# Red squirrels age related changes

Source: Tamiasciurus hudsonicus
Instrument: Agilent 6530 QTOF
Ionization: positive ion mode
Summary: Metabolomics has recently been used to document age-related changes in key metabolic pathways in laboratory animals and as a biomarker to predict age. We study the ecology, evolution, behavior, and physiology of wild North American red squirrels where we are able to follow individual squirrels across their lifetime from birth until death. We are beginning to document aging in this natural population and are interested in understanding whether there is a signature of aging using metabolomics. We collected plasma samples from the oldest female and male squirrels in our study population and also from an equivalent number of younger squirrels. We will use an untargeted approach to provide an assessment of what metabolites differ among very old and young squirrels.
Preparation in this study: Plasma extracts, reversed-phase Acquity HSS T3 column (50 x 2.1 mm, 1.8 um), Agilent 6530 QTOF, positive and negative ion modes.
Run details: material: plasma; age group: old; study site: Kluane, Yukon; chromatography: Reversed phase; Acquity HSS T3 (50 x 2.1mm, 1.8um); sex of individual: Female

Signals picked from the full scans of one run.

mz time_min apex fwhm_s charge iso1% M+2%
237.151 21.91 4.6e3 4 - - -
916.503 21.91 4.3e3 4 1 60 -
399.249 21.91 3.9e3 3 - - -
644.847 21.91 3.3e3 3 - - -
188.612 21.91 3.0e3 8 - - -
289.246 21.92 7.7e3 3 - - -
910.491 21.92 3.1e3 2 - - -
517.311 21.93 2.1e4 5 - - -
795.372 21.93 2.0e4 3 1 48 20
211.028 21.93 1.9e4 4 - - -
193.017 21.93 1.8e4 4 - - -
398.220 21.93 1.2e4 3 - - -
801.389 21.93 1.2e4 3 - - -
476.162 21.93 1.1e4 5 1 28 42
361.215 21.93 1.1e4 3 - - -
120.996 21.93 9.9e3 4 - - -
587.294 21.93 9.8e3 3 2 66 -
813.345 21.93 8.3e3 3 1 43 -
289.185 21.93 6.9e3 4 - - -
715.413 21.93 6.0e3 4 1 54 -
280.234 21.93 5.1e3 9 - - -
488.315 21.93 5.1e3 4 - - -
665.442 21.93 4.9e3 5 - - -
811.344 21.93 4.4e3 3 - - -
464.159 21.93 4.3e3 4 - - -
398.692 21.93 4.3e3 4 - - -
733.390 21.93 4.3e3 3 1 47 75
435.139 21.93 3.9e3 4 - - -
410.262 21.93 3.5e3 6 - - -
817.357 21.93 3.0e3 3 - - -
767.432 21.93 2.9e3 4 1 54 -
517.380 21.93 1.6e4 5 - - -
751.442 21.93 5.3e3 4 1 55 -
452.282 21.93 4.5e3 5 - - -
229.599 21.93 3.8e3 4 - - -
255.231 21.93 3.3e3 4 - - -
333.241 21.94 7.5e3 10 - - -
295.225 21.94 5.4e3 6 1 26 -
785.442 21.94 3.9e3 4 1 58 -
709.462 21.94 3.5e3 4 1 38 -
